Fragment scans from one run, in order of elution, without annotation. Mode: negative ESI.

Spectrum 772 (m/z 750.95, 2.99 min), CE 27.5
DOMINANT: 255.13,375.16

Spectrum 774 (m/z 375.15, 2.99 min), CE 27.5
DOMINANT: 255.09

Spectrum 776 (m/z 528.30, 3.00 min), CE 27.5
DOMINANT: 334.17,366.09
INTERMEDIATE: 367.20
MINOR: 335.21,390.12

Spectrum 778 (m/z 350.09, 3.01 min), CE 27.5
DOMINANT: 306.10

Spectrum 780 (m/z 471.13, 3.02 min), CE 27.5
DOMINANT: 309.12
MINOR: 233.08,277.05

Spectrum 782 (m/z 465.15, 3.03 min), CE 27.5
DOMINANT: 271.99
INTERMEDIATE: 189.98,272.98
MINOR: 191.05,192.04,270.99

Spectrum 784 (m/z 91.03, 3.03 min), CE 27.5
DOMINANT: 90.93
MINOR: 59.07,70.94,75.02,88.92

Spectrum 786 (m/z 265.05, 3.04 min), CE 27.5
DOMINANT: 193.95
INTERMEDIATE: 194.94,205.92
MINOR: 151.95,222.99

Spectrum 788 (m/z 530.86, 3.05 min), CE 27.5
DOMINANT: 265.16

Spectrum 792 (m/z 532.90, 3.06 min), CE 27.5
DOMINANT: 265.19
INTERMEDIATE: 266.11

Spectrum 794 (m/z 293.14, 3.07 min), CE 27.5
DOMINANT: 249.03
MINOR: 250.04

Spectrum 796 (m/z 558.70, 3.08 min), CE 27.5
DOMINANT: 293.07
MINOR: 249.10

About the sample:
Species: Rattus norvegicus
MS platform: Thermo Q Exactive Orbitrap
Method: negative mode, reversed phase C18-PFP
Material: brain tissue
Sample: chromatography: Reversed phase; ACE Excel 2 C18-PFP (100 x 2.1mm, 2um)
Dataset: Cocaine administration and withdrawal
